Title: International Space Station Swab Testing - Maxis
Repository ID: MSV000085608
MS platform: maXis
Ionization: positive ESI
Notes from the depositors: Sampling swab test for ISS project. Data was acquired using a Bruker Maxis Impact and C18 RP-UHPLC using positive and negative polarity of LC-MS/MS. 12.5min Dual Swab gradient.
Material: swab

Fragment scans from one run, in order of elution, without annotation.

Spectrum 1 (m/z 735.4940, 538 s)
{157.091, 1}
{157.121, 1}
{249.113, 1}
{287.148, 3}
{337.108, 5}
{345.197, 3}
{423.241, 2}
{429.366, 1}
{448.300, 2}
{505.340, 2}
{519.306, 2}
{571.481, 2}
{621.423, 2}
{632.440, 2}
{661.468, 1}
{690.474, 2}
{693.448, 1}
{699.490, 5}
{699.983, 2}
{700.489, 2}
{728.372, 2}
{731.970, 4}
{732.455, 2}
{732.544, 3}
{732.985, 2}
{733.493, 5}
{735.496, 100}

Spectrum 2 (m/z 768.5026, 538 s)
{87.046, 1}
{123.087, 1}
{133.088, 4}
{144.080, 1}
{149.098, 2}
{154.084, 1}
{177.121, 2}
{337.108, 2}
{668.941, 1}
{699.499, 2}
{699.987, 3}
{700.483, 2}
{735.992, 1}
{765.515, 1}
{765.554, 2}
{766.019, 1}
{766.507, 2}
{768.500, 100}

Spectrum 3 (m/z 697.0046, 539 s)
{81.033, 18}
{99.081, 12}
{115.077, 11}
{117.091, 56}
{157.105, 13}
{175.135, 35}
{186.127, 29}
{233.171, 21}
{255.161, 16}
{313.200, 16}
{337.099, 12}
{371.244, 11}
{389.254, 37}
{437.217, 20}
{447.298, 46}
{503.325, 12}
{505.350, 73}
{506.350, 14}
{563.381, 31}
{621.424, 35}
{678.452, 13}
{679.471, 20}
{684.459, 11}
{684.960, 35}
{693.462, 87}
{694.468, 100}
{694.988, 11}
{695.469, 54}

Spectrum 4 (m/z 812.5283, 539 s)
{85.102, 1}
{89.062, 1}
{117.094, 1}
{131.071, 1}
{133.087, 3}
{166.094, 2}
{177.114, 1}
{233.078, 1}
{273.225, 1}
{276.238, 1}
{337.104, 1}
{489.323, 1}
{495.361, 1}
{665.424, 1}
{724.982, 1}
{735.497, 1}
{746.991, 1}
{808.815, 1}
{809.537, 1}
{810.039, 1}
{810.525, 1}
{812.526, 100}

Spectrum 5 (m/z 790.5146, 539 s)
{89.060, 1}
{90.066, 1}
{102.067, 1}
{133.087, 4}
{135.083, 1}
{135.119, 1}
{146.095, 1}
{166.092, 1}
{177.115, 2}
{184.077, 1}
{189.124, 1}
{189.166, 1}
{207.143, 1}
{232.138, 1}
{275.236, 1}
{287.151, 1}
{337.110, 2}
{365.137, 1}
{595.334, 1}
{724.971, 1}
{787.037, 1}
{787.395, 1}
{787.559, 2}
{788.029, 1}
{788.507, 2}
{790.514, 100}

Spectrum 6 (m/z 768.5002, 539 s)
{89.062, 2}
{133.086, 4}
{135.085, 1}
{166.088, 1}
{177.113, 2}
{178.116, 1}
{221.154, 1}
{221.859, 1}
{275.240, 1}
{291.236, 1}
{337.113, 2}
{345.201, 1}
{417.369, 1}
{698.485, 1}
{699.484, 2}
{699.980, 1}
{742.484, 1}
{765.483, 1}
{765.545, 1}
{766.005, 2}
{766.393, 1}
{766.527, 1}
{768.500, 100}

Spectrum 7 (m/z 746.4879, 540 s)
{80.950, 1}
{123.042, 1}
{124.081, 1}
{133.087, 1}
{155.097, 1}
{163.112, 1}
{165.091, 1}
{166.093, 2}
{337.103, 2}
{365.144, 1}
{489.324, 1}
{558.027, 1}
{568.502, 3}
{569.510, 1}
{570.510, 1}
{586.511, 1}
{619.411, 1}
{698.485, 3}
{698.984, 4}
{699.458, 1}
{699.974, 2}
{715.457, 1}
{742.977, 1}
{743.495, 3}
{744.521, 1}
{746.487, 100}

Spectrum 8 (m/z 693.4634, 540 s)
{81.034, 1}
{99.081, 1}
{115.078, 2}
{117.094, 3}
{157.104, 2}
{171.102, 2}
{175.134, 2}
{209.079, 2}
{211.094, 4}
{227.130, 4}
{313.200, 2}
{331.227, 2}
{337.108, 1}
{387.243, 1}
{388.241, 1}
{389.256, 3}
{437.218, 8}
{438.225, 3}
{445.279, 1}
{447.295, 2}
{483.368, 1}
{505.351, 16}
{506.355, 5}
{563.380, 3}
{621.424, 3}
{633.151, 2}
{634.155, 2}
{679.465, 1}
{683.457, 2}
{684.465, 4}
{684.965, 3}
{690.439, 4}
{690.944, 2}
{691.449, 21}
{691.954, 5}
{693.462, 100}

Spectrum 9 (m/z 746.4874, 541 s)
{85.103, 1}
{89.061, 3}
{121.067, 1}
{133.087, 3}
{134.089, 1}
{142.087, 1}
{154.093, 1}
{155.101, 1}
{172.097, 1}
{190.110, 1}
{291.234, 1}
{337.110, 2}
{365.142, 1}
{524.870, 1}
{550.490, 1}
{566.489, 1}
{568.497, 5}
{569.499, 2}
{586.513, 2}
{633.169, 1}
{697.486, 1}
{698.475, 3}
{698.970, 2}
{699.479, 2}
{703.437, 1}
{742.988, 1}
{743.498, 3}
{744.503, 1}
{744.683, 1}
{746.487, 100}

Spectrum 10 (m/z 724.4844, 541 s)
{89.062, 30}
{115.078, 73}
{117.091, 71}
{131.070, 31}
{133.087, 60}
{144.077, 53}
{151.149, 26}
{157.121, 42}
{175.134, 41}
{177.115, 44}
{227.127, 31}
{233.174, 25}
{247.159, 32}
{251.154, 24}
{337.107, 53}
{387.238, 28}
{389.257, 38}
{409.215, 27}
{443.257, 26}
{447.302, 34}
{461.275, 35}
{463.266, 29}
{505.329, 34}
{519.322, 28}
{594.346, 27}
{679.465, 35}
{698.473, 30}
{699.483, 35}
{699.991, 36}
{713.478, 25}
{714.489, 27}
{720.984, 28}
{721.401, 53}
{721.491, 100}
{722.005, 37}
{722.498, 68}

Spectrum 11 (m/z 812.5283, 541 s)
{89.061, 2}
{133.088, 2}
{175.098, 1}
{177.115, 2}
{188.107, 1}
{247.172, 1}
{254.144, 1}
{271.154, 1}
{291.232, 1}
{331.203, 1}
{333.217, 1}
{337.109, 1}
{365.137, 1}
{417.381, 1}
{449.327, 2}
{633.151, 1}
{724.469, 1}
{724.993, 1}
{725.481, 1}
{738.580, 1}
{769.007, 1}
{809.044, 1}
{809.538, 1}
{810.041, 1}
{810.564, 1}
{812.526, 100}

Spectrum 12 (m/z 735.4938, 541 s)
{117.094, 1}
{123.083, 1}
{131.071, 2}
{133.090, 1}
{175.133, 1}
{177.116, 1}
{287.148, 4}
{291.236, 2}
{337.106, 3}
{345.191, 2}
{403.232, 2}
{449.329, 2}
{533.383, 1}
{563.367, 1}
{570.472, 2}
{662.458, 2}
{690.478, 4}
{690.984, 4}
{691.490, 3}
{693.465, 1}
{699.485, 1}
{699.979, 2}
{701.421, 2}
{702.946, 3}
{703.446, 2}
{731.969, 4}
{732.467, 3}
{732.963, 2}
{733.486, 5}
{733.950, 2}
{733.986, 2}
{735.492, 100}

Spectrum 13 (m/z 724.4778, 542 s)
{87.044, 1}
{115.075, 2}
{117.092, 3}
{121.065, 1}
{131.069, 1}
{133.088, 2}
{147.083, 1}
{149.098, 2}
{175.135, 2}
{177.118, 1}
{189.127, 1}
{221.132, 1}
{250.148, 1}
{260.237, 1}
{267.126, 1}
{287.148, 1}
{291.242, 1}
{313.210, 1}
{365.141, 1}
{371.244, 1}
{389.255, 1}
{461.278, 1}
{506.354, 1}
{523.286, 1}
{621.345, 1}
{621.429, 1}
{635.418, 1}
{679.482, 1}
{698.478, 1}
{713.480, 1}
{713.987, 1}
{720.978, 2}
{721.491, 4}
{721.950, 1}
{722.487, 2}
{724.473, 100}

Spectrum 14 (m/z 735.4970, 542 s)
{89.062, 3}
{117.091, 2}
{133.088, 3}
{149.095, 2}
{175.133, 2}
{184.075, 3}
{187.096, 2}
{229.106, 2}
{280.266, 2}
{287.149, 3}
{329.207, 2}
{337.111, 6}
{345.186, 3}
{346.197, 2}
{365.139, 2}
{421.233, 2}
{449.324, 2}
{571.478, 2}
{661.468, 2}
{662.456, 4}
{665.446, 2}
{690.481, 6}
{690.979, 3}
{691.482, 2}
{702.966, 7}
{703.467, 3}
{731.966, 3}
{732.466, 5}
{732.969, 3}
{733.352, 2}
{733.476, 3}
{733.551, 3}
{733.943, 2}
{735.495, 100}

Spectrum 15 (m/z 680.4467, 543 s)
{87.046, 6}
{108.088, 3}
{115.077, 2}
{117.094, 10}
{121.066, 2}
{133.086, 2}
{139.077, 2}
{157.125, 2}
{159.068, 2}
{175.136, 4}
{233.177, 3}
{337.108, 36}
{338.111, 8}
{339.109, 2}
{365.086, 2}
{365.140, 74}
{366.142, 19}
{367.143, 2}
{603.405, 2}
{632.443, 3}
{632.936, 3}
{661.454, 3}
{669.432, 2}
{669.927, 2}
{676.947, 3}
{677.451, 49}
{677.953, 35}
{678.457, 20}
{680.445, 100}

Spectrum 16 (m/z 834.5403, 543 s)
{133.087, 3}
{166.090, 2}
{210.117, 1}
{254.144, 2}
{337.114, 3}
{365.141, 2}
{449.331, 2}
{746.492, 2}
{746.980, 5}
{747.494, 3}
{768.500, 2}
{790.506, 2}
{831.552, 2}
{832.532, 3}
{834.539, 100}

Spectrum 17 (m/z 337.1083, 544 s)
{69.072, 9}
{83.086, 13}
{95.086, 7}
{97.066, 16}
{97.103, 8}
{107.088, 9}
{109.107, 4}
{111.083, 8}
{111.120, 4}
{114.092, 6}
{121.101, 15}
{125.098, 5}
{125.134, 3}
{128.110, 4}
{135.120, 14}
{139.114, 7}
{142.126, 11}
{149.135, 7}
{156.141, 6}
{163.151, 7}
{184.890, 12}
{191.182, 4}
{205.196, 3}
{256.266, 22}
{257.268, 7}
{303.306, 5}
{321.317, 3}
{335.186, 7}
{337.107, 100}

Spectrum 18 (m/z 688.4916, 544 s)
{81.032, 3}
{89.062, 3}
{99.082, 3}
{115.077, 31}
{117.094, 8}
{156.100, 3}
{157.124, 5}
{173.118, 4}
{175.135, 6}
{185.118, 3}
{271.194, 3}
{311.188, 8}
{313.200, 5}
{329.194, 7}
{369.231, 3}
{387.240, 13}
{389.258, 8}
{445.285, 10}
{447.299, 6}
{448.303, 4}
{503.333, 7}
{505.342, 8}
{561.363, 4}
{563.386, 8}
{619.410, 4}
{621.429, 7}
{622.433, 5}
{661.959, 10}
{662.454, 5}
{677.448, 3}
{679.478, 5}
{684.455, 5}
{684.964, 100}
{685.466, 82}
{685.966, 21}
{686.458, 13}

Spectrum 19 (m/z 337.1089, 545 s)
{71.087, 3}
{83.087, 15}
{86.061, 3}
{93.071, 5}
{95.085, 4}
{97.066, 3}
{97.103, 11}
{100.077, 5}
{107.085, 4}
{109.105, 5}
{111.081, 6}
{111.117, 7}
{114.093, 3}
{121.102, 7}
{125.098, 5}
{128.107, 7}
{135.119, 8}
{139.114, 5}
{149.133, 11}
{256.268, 14}
{277.148, 5}
{337.107, 100}

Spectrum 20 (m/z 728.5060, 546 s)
{117.093, 1}
{175.132, 1}
{389.255, 1}
{505.344, 1}
{563.385, 1}
{724.472, 1}
{724.976, 12}
{725.477, 8}
{725.980, 3}
{726.475, 1}
{728.506, 100}

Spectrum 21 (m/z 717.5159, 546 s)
{81.033, 17}
{99.082, 23}
{115.076, 25}
{117.093, 92}
{157.104, 37}
{157.125, 29}
{175.135, 100}
{176.138, 11}
{186.124, 26}
{233.176, 28}
{291.218, 13}
{313.205, 30}
{331.212, 33}
{371.246, 22}
{389.254, 69}
{390.259, 21}
{429.289, 14}
{445.280, 16}
{447.298, 81}
{448.300, 28}
{487.335, 12}
{503.325, 15}
{505.340, 70}
{506.348, 26}
{545.370, 13}
{554.482, 30}
{563.384, 66}
{564.389, 19}
{599.435, 74}
{600.438, 21}
{619.410, 12}
{621.429, 34}
{622.430, 17}
{679.467, 46}
{680.473, 13}
{717.511, 15}

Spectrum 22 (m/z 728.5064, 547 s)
{117.092, 1}
{175.136, 1}
{389.254, 1}
{447.297, 1}
{505.341, 1}
{563.382, 1}
{621.423, 1}
{724.479, 1}
{724.975, 7}
{725.479, 6}
{725.978, 2}
{728.506, 100}

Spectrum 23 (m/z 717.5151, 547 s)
{81.034, 16}
{99.082, 18}
{115.077, 22}
{117.092, 100}
{157.105, 31}
{157.124, 35}
{175.135, 90}
{186.126, 27}
{233.178, 40}
{255.158, 22}
{313.205, 31}
{331.215, 36}
{371.244, 21}
{387.237, 11}
{389.254, 94}
{390.260, 14}
{429.288, 11}
{447.299, 78}
{448.301, 22}
{487.331, 11}
{503.326, 13}
{505.341, 87}
{506.347, 13}
{545.377, 13}
{554.489, 14}
{561.370, 19}
{563.384, 62}
{564.389, 22}
{599.435, 40}
{600.441, 14}
{603.414, 13}
{619.409, 15}
{621.424, 51}
{622.427, 15}
{679.470, 54}
{680.467, 26}

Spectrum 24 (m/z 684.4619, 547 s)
{99.084, 1}
{115.077, 2}
{117.093, 1}
{185.118, 1}
{199.096, 1}
{313.203, 1}
{337.111, 1}
{339.111, 1}
{341.196, 1}
{365.137, 1}
{366.146, 1}
{367.141, 1}
{387.240, 1}
{497.391, 1}
{498.397, 1}
{505.345, 1}
{563.382, 1}
{632.444, 1}
{632.949, 1}
{658.429, 1}
{661.457, 6}
{661.965, 4}
{662.461, 2}
{662.969, 1}
{679.463, 1}
{680.447, 1}
{680.948, 23}
{681.451, 18}
{681.954, 6}
{682.456, 3}
{682.958, 1}
{684.460, 100}

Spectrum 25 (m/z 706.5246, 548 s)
{79.067, 2}
{87.047, 19}
{99.082, 13}
{101.098, 6}
{108.088, 25}
{115.077, 21}
{117.093, 48}
{118.096, 3}
{137.108, 16}
{157.125, 21}
{159.142, 4}
{166.130, 5}
{173.118, 2}
{175.135, 35}
{176.141, 4}
{211.099, 2}
{215.174, 3}
{231.163, 3}
{233.176, 16}
{251.187, 3}
{291.229, 3}
{309.229, 5}
{337.111, 3}
{365.141, 31}
{366.145, 7}
{367.275, 3}
{651.342, 3}
{680.453, 3}
{680.946, 4}
{702.466, 4}
{702.962, 100}
{703.463, 75}
{703.537, 11}
{703.967, 25}
{704.466, 13}
{704.544, 5}

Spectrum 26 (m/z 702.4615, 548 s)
{87.046, 3}
{89.061, 1}
{99.084, 3}
{101.098, 1}
{108.087, 4}
{115.077, 3}
{117.092, 7}
{124.089, 1}
{131.070, 1}
{133.089, 3}
{137.109, 2}
{157.123, 3}
{166.129, 1}
{175.134, 6}
{233.176, 2}
{243.118, 1}
{291.226, 1}
{309.234, 1}
{337.109, 2}
{361.193, 1}
{365.141, 5}
{367.271, 1}
{375.201, 1}
{401.246, 1}
{425.319, 1}
{540.468, 2}
{651.348, 1}
{661.958, 2}
{683.393, 1}
{698.474, 1}
{698.973, 8}
{699.482, 16}
{699.988, 15}
{700.485, 5}
{702.462, 100}

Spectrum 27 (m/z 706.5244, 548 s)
{79.067, 6}
{87.046, 32}
{99.083, 24}
{101.096, 7}
{108.088, 58}
{115.077, 43}
{117.093, 77}
{118.095, 6}
{137.107, 15}
{157.125, 26}
{158.126, 4}
{159.141, 9}
{166.131, 7}
{175.135, 39}
{176.137, 4}
{215.164, 4}
{233.178, 29}
{251.192, 4}
{291.222, 13}
{309.232, 9}
{365.140, 55}
{366.145, 12}
{367.276, 10}
{425.315, 6}
{477.221, 3}
{577.275, 7}
{651.349, 13}
{652.349, 7}
{680.452, 7}
{680.938, 5}
{702.962, 100}
{703.465, 93}
{703.539, 16}
{703.964, 27}
{704.468, 13}
{704.547, 12}

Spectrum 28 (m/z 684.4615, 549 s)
{87.046, 1}
{115.077, 2}
{139.116, 1}
{149.101, 1}
{175.137, 1}
{223.026, 1}
{277.004, 1}
{295.011, 4}
{313.020, 2}
{329.194, 1}
{337.108, 1}
{365.135, 1}
{366.143, 1}
{389.260, 1}
{429.287, 1}
{497.391, 1}
{503.306, 1}
{631.421, 1}
{658.435, 2}
{660.462, 1}
{661.459, 5}
{661.962, 4}
{662.465, 2}
{679.475, 1}
{680.448, 2}
{680.950, 31}
{681.449, 22}
{681.955, 7}
{682.455, 3}
{684.460, 100}

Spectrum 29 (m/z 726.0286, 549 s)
{81.034, 3}
{99.081, 3}
{115.077, 3}
{117.094, 14}
{157.104, 8}
{157.123, 5}
{175.135, 10}
{186.127, 8}
{215.148, 4}
{233.177, 6}
{255.161, 4}
{313.204, 5}
{331.215, 5}
{371.243, 3}
{389.255, 14}
{390.267, 3}
{445.287, 3}
{447.297, 11}
{505.337, 12}
{506.346, 3}
{563.383, 11}
{621.425, 8}
{622.428, 3}
{667.333, 3}
{677.462, 3}
{679.473, 6}
{680.487, 3}
{713.481, 7}
{713.981, 6}
{722.505, 3}
{723.399, 10}
{724.473, 100}

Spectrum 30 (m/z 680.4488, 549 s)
{87.047, 1}
{89.061, 1}
{117.092, 1}
{133.089, 2}
{135.083, 1}
{144.079, 1}
{157.128, 1}
{165.092, 1}
{177.114, 1}
{337.108, 22}
{338.111, 5}
{365.141, 46}
{366.144, 7}
{367.146, 1}
{660.454, 2}
{661.456, 6}
{661.964, 2}
{662.458, 1}
{677.450, 4}
{677.484, 3}
{677.958, 2}
{678.456, 2}
{680.449, 100}
